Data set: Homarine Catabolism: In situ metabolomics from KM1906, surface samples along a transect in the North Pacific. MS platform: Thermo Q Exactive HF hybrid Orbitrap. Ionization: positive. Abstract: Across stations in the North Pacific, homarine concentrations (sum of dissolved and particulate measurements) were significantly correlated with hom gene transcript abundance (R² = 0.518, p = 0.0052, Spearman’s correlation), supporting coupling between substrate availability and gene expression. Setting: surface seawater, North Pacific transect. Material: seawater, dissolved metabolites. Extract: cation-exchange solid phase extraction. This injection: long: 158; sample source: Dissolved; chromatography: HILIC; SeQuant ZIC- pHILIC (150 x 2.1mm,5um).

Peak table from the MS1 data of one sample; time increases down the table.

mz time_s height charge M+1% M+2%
338.870 787 2.8e4 - - -
302.882 787 1.6e4 - - -
203.956 788 7.3e4 - - -
184.920 788 1.6e4 - - -
289.249 789 1.5e4 - - -
380.900 790 1.9e4 - - -
334.944 790 1.5e4 - - -
322.867 792 1.9e4 - - -
191.988 793 2.8e4 - - -
482.837 793 2.1e4 - - -
252.046 794 1.7e4 - - -
362.929 794 1.7e4 - - -
120.973 795 4.0e4 - - -
143.011 795 1.8e4 - - -
474.894 796 7.1e4 - - -
402.884 796 3.4e4 - - -
321.914 796 2.1e4 - - -
261.144 796 1.5e4 - - -
163.033 796 1.5e4 - - -
258.916 797 2.0e4 - - -
360.181 797 1.7e4 - - -
383.877 797 1.5e4 - - -
318.897 798 1.6e4 - - -
274.937 798 1.6e4 - - -
304.248 798 1.5e4 - - -
234.134 799 2.1e4 - - -
152.128 799 2.0e4 - - -
136.950 800 4.4e4 - - -
129.957 800 2.0e4 - - -
322.910 801 7.2e4 - - -
216.160 801 1.6e4 - - -
115.076 801 1.5e4 - - -
301.885 802 1.5e4 - - -
93.045 803 2.3e4 - - -
395.920 806 3.2e4 - - -
244.933 806 2.0e4 - - -
416.862 806 1.7e4 - - -
351.938 806 1.6e4 - - -
166.065 807 2.5e4 - - -
502.881 807 1.7e4 - - -
266.929 808 1.5e4 - - -
479.864 809 2.4e4 - - -
304.900 810 2.8e4 - - -
222.965 811 4.6e4 - - -
244.947 811 2.0e4 - - -
113.060 811 1.6e4 - - -
198.950 812 2.0e4 - - -
218.009 812 1.9e4 - - -
169.122 812 1.5e4 - - -
200.983 813 5.1e4 - - -
106.066 813 2.4e4 - - -
70.041 813 2.1e4 - - -
213.077 813 2.0e4 - - -
84.081 813 1.6e4 - - -
100.040 813 1.4e4 - - -
96.056 814 5.9e4 - - -
85.051 814 4.4e4 - - -
120.056 814 4.1e4 - - -
84.056 814 3.9e4 - - -
397.916 814 3.3e4 - - -
125.082 814 2.1e4 - - -
107.061 814 2.1e4 - - -
97.051 814 1.9e4 - - -
175.054 814 1.9e4 - - -
358.201 814 1.7e4 - - -
228.105 814 1.7e4 - - -
73.085 814 1.6e4 - - -
323.910 815 1.8e4 - - -
144.081 815 1.8e4 - - -
108.045 815 1.7e4 - - -
99.067 815 1.5e4 - - -
476.891 816 1.7e4 - - -
363.002 816 1.6e4 - - -
268.893 817 4.2e4 - - -
212.033 817 1.5e4 - - -
212.936 817 2.0e4 - - -
136.062 817 1.9e4 - - -
135.067 817 1.9e4 - - -
250.892 817 1.6e4 - - -
209.154 817 1.6e4 - - -
84.045 817 1.5e4 - - -
101.079 817 1.5e4 - - -
77.039 818 3.3e4 - - -
227.263 818 1.8e4 - - -
343.154 819 1.4e4 - - -
124.041 820 2.6e4 - - -
110.060 820 1.8e4 - - -
241.004 820 1.6e4 - - -
303.903 820 1.5e4 - - -
140.107 821 1.6e4 - - -
186.944 822 4.5e4 - - -
469.939 822 3.8e4 - - -
390.964 822 2.3e4 - - -
140.143 822 1.7e4 - - -
458.914 822 1.6e4 - - -
375.117 822 1.5e4 - - -
380.858 823 1.6e4 - - -
323.910 824 1.6e4 - - -
78.956 825 3.6e4 - - -
344.892 825 2.0e4 - - -
172.097 825 1.6e4 - - -
226.936 827 1.9e4 - - -
404.859 827 1.9e4 - - -
440.906 827 1.8e4 - - -
230.175 827 1.6e4 - - -
392.961 828 2.2e4 - - -
375.938 828 1.9e4 - - -
92.071 828 1.6e4 - - -
382.877 829 5.1e4 - - -
360.181 829 1.8e4 - - -
128.107 829 1.7e4 - - -
318.028 829 1.7e4 - - -
477.869 829 1.6e4 - - -
422.870 830 5.4e4 - - -
457.880 830 2.3e4 - - -
500.891 830 1.6e4 - - -
97.065 831 1.6e4 - - -
183.102 831 1.6e4 - - -
357.099 831 2.0e4 - - -
73.077 831 1.6e4 - - -
188.128 832 1.6e4 - - -
158.118 833 1.5e4 - - -
524.905 834 3.5e4 - - -
313.984 834 2.0e4 - - -
212.165 834 1.8e4 - - -
151.097 834 1.5e4 - - -
202.180 834 1.5e4 - - -
542.915 835 3.3e4 - - -
420.930 835 1.8e4 - - -
178.123 835 1.6e4 - - -
323.001 835 1.5e4 - - -
470.941 836 7.7e4 - - -
364.028 837 4.9e4 - - -
286.957 837 3.7e4 - - -
304.248 837 1.6e4 - - -
442.913 837 1.5e4 - - -
115.051 837 1.5e4 - - -
89.060 837 1.5e4 - - -
309.973 838 3.9e4 - - -
77.039 838 3.0e4 - - -
387.939 838 2.5e4 - - -
494.016 838 1.5e4 - - -
270.041 839 4.8e4 - - -
602.882 839 2.5e4 - - -
362.994 839 2.3e4 - - -
414.930 839 2.2e4 - - -
448.959 839 2.1e4 - - -
194.988 839 1.8e4 - - -
284.921 839 1.8e4 - - -
348.050 839 1.7e4 - - -
139.050 839 1.6e4 - - -
262.939 840 3.1e4 - - -
364.935 840 2.6e4 - - -
465.985 840 2.2e4 - - -
329.018 840 1.7e4 - - -
156.077 840 1.6e4 - - -
642.874 841 2.3e4 - - -
305.990 841 1.8e4 - - -
308.939 842 4.8e4 - - -
318.939 842 3.7e4 - - -
321.967 842 3.7e4 - - -
247.968 842 3.0e4 - - -
288.995 842 2.6e4 - - -
248.961 842 1.7e4 - - -
391.961 843 7.9e4 - - -
230.248 843 2.2e4 - - -
164.930 844 2.7e4 - - -
456.883 844 2.4e4 - - -
153.091 846 2.2e4 - - -
97.065 846 1.7e4 - - -
183.161 847 1.6e4 - - -
128.093 847 1.6e4 - - -
95.025 847 7.1e4 - - -
220.925 848 3.1e4 - - -
600.850 848 1.6e4 - - -
142.948 849 3.9e4 - - -
196.941 850 2.3e4 - - -
129.957 851 1.6e4 - - -
230.916 852 1.9e4 - - -
102.067 852 1.5e4 - - -
134.967 853 6.5e4 - - -
156.949 853 5.2e4 - - -
338.886 854 2.2e4 - - -
270.885 854 2.1e4 - - -
520.838 854 1.9e4 - - -
354.051 854 1.9e4 - - -
232.985 855 1.6e4 - - -
77.039 856 3.6e4 - - -
300.928 856 2.9e4 - - -
166.916 856 2.4e4 - - -
223.945 856 2.1e4 - - -
228.105 856 1.5e4 - - -
84.045 856 1.5e4 - - -
96.045 857 7.7e4 - - -
204.913 857 7.4e4 - - -
97.040 857 7.0e4 - - -
85.051 857 5.7e4 - - -
96.056 857 5.4e4 - - -
420.878 857 5.2e4 - - -
69.045 857 5.0e4 - - -
120.056 857 4.9e4 - - -
180.895 857 4.0e4 - - -
123.056 857 3.7e4 - - -
137.057 857 3.6e4 - - -
378.906 857 3.3e4 - - -
113.046 857 2.5e4 - - -
136.062 857 2.5e4 - - -
360.868 857 2.3e4 - - -
107.061 857 2.3e4 - - -
238.889 857 2.3e4 - - -
442.860 857 2.3e4 - - -
70.041 857 2.2e4 - - -
222.912 857 2.0e4 - - -
342.107 857 1.9e4 - - -
342.900 857 1.9e4 - - -
618.805 857 1.8e4 - - -
369.135 857 1.8e4 - - -
84.081 857 1.7e4 - - -
120.081 857 1.7e4 - - -
106.066 857 1.6e4 - - -
198.896 857 1.6e4 - - -
199.930 857 1.5e4 - - -
240.957 858 7.8e4 - - -
239.923 858 5.1e4 - - -
498.856 858 4.8e4 1 28 -
144.934 858 3.7e4 - - -
319.880 858 3.6e4 - - -
205.947 858 2.7e4 - - -
306.852 858 2.3e4 - - -
373.950 858 2.2e4 - - -
354.027 858 2.0e4 - - -
73.040 858 1.9e4 - - -
300.844 858 1.8e4 - - -
576.833 858 1.6e4 - - -
224.979 859 3.9e4 - - -
184.949 859 3.7e4 - - -
404.819 859 3.0e4 - - -
520.356 859 2.2e4 - - -
341.862 859 2.1e4 - - -
155.107 859 2.1e4 - - -
227.265 859 1.7e4 - - -
171.102 859 1.7e4 - - -
108.081 859 1.6e4 - - -
281.983 859 1.5e4 - - -
166.015 860 6.2e4 - - -
338.924 860 4.9e4 - - -
60.058 860 3.0e4 - - -
179.064 860 1.9e4 - - -
97.051 860 1.8e4 - - -
303.915 860 1.8e4 - - -
104.107 860 1.5e4 - - -
240.906 861 5.8e4 - - -
264.884 861 3.9e4 - - -
405.913 861 3.5e4 - - -
497.832 861 2.4e4 - - -
502.788 861 2.2e4 - - -
173.081 861 1.8e4 - - -
139.075 861 1.5e4 - - -
377.882 861 5.1e4 - - -
297.898 861 3.1e4 - - -
335.910 861 2.0e4 - - -
330.954 861 2.0e4 - - -
175.054 861 1.7e4 - - -
109.076 861 1.7e4 - - -
115.076 861 1.6e4 - - -
98.061 861 1.5e4 - - -
491.815 861 1.5e4 - - -
601.853 862 2.5e4 - - -
371.865 862 2.2e4 - - -
612.825 862 2.0e4 - - -
455.860 862 1.8e4 - - -
243.992 862 1.8e4 - - -
73.077 862 1.7e4 - - -
401.870 862 1.6e4 - - -
122.060 863 1.7e4 - - -
407.936 863 1.7e4 - - -
314.147 863 1.6e4 - - -
602.915 864 6.9e4 - - -
179.010 864 4.7e4 - - -
445.949 864 2.8e4 - - -
166.050 864 1.7e4 - - -
228.105 864 1.6e4 - - -
304.248 864 1.5e4 - - -
172.097 864 1.5e4 - - -
251.985 865 2.5e4 - - -
153.077 865 1.9e4 - - -
140.143 865 1.5e4 - - -
560.943 865 1.5e4 - - -
235.951 866 6.6e4 - - -
714.950 866 2.8e4 - - -
440.993 866 1.8e4 - - -
295.917 867 1.6e4 - - -
239.128 867 1.5e4 - - -
250.018 868 3.3e4 - - -
716.847 868 2.8e4 - - -
711.891 868 2.6e4 - - -
470.881 868 2.1e4 - - -
465.926 868 2.0e4 - - -
213.077 868 1.9e4 - - -
211.005 868 1.8e4 - - -
575.978 868 1.8e4 - - -
369.967 868 1.7e4 - - -
360.181 868 1.6e4 - - -
252.144 868 1.5e4 - - -
832.902 869 3.2e4 - - -
822.992 869 3.1e4 - - -
599.955 869 3.0e4 - - -
135.024 869 2.7e4 - - -
151.097 869 1.8e4 - - -
824.990 869 1.6e4 - - -
325.999 869 1.6e4 - - -
365.011 869 1.6e4 - - -
77.039 870 3.7e4 - - -
161.059 870 2.3e4 - - -
480.006 870 1.9e4 - - -
195.122 870 1.7e4 - - -
276.053 870 1.6e4 - - -
128.082 870 1.6e4 - - -
829.943 871 2.1e4 - - -
382.131 871 1.5e4 - - -
595.000 872 3.4e4 - - -
675.937 872 1.9e4 - - -
670.981 872 1.7e4 - - -
827.947 873 4.6e4 - - -
596.898 873 3.5e4 - - -
140.107 873 1.8e4 - - -
176.962 873 1.6e4 - - -
139.050 873 1.5e4 - - -
251.991 874 6.5e4 - - -
717.909 874 5.4e4 - - -
481.904 874 4.3e4 - - -
366.910 874 4.3e4 - - -
484.961 874 2.2e4 - - -
281.009 874 1.9e4 - - -
241.003 874 1.9e4 - - -
350.944 874 1.5e4 - - -
116.053 874 1.5e4 - - -
254.973 875 2.9e4 - - -
186.185 875 2.2e4 - - -
158.118 875 2.0e4 - - -
719.906 875 1.8e4 - - -
99.067 875 1.6e4 - - -
141.091 875 1.5e4 - - -
487.921 876 7.5e4 - - -
492.876 876 5.4e4 - - -
292.942 876 5.0e4 - - -
722.863 876 3.3e4 - - -
486.859 876 3.1e4 - - -
450.904 876 2.4e4 - - -
721.803 876 1.6e4 - - -
223.977 877 6.0e4 - - -
607.870 877 4.8e4 - - -
497.831 877 2.9e4 - - -
259.929 877 1.8e4 - - -
491.814 877 1.7e4 - - -
215.961 877 1.4e4 - - -
377.882 877 6.0e4 - - -
297.898 877 4.4e4 - - -
244.024 877 3.6e4 - - -
264.884 877 3.6e4 - - -
405.913 877 3.3e4 - - -
333.969 877 3.0e4 - - -
412.891 877 2.9e4 - - -
612.825 877 2.3e4 - - -
455.859 877 2.1e4 - - -
303.915 877 2.0e4 - - -
401.870 877 2.0e4 - - -
402.867 877 2.0e4 - - -
417.847 878 3.2e4 - - -
502.787 878 2.7e4 - - -
261.943 878 2.3e4 - - -
246.099 878 1.7e4 - - -
144.081 878 1.7e4 - - -
218.975 879 6.5e4 - - -
340.865 879 5.9e4 - - -
256.264 879 4.9e4 - - -
278.862 879 4.9e4 - - -
338.924 879 4.3e4 - - -
158.913 879 4.1e4 - - -
520.356 879 2.9e4 - - -
460.814 879 2.6e4 - - -
373.950 879 2.4e4 - - -
202.997 879 2.4e4 - - -
241.059 879 2.0e4 - - -
384.833 879 1.7e4 - - -
227.264 879 1.6e4 - - -
360.906 879 1.5e4 - - -
224.979 880 5.0e4 - - -
319.880 880 3.3e4 - - -
98.985 880 2.7e4 - - -
404.819 880 2.6e4 - - -
236.985 880 2.3e4 - - -
205.947 880 1.9e4 - - -
354.027 880 1.9e4 - - -
170.154 880 1.8e4 - - -
110.060 880 1.8e4 - - -
300.844 880 1.6e4 - - -
303.903 880 1.6e4 - - -
239.923 881 7.4e4 - - -
498.855 881 5.0e4 - - -
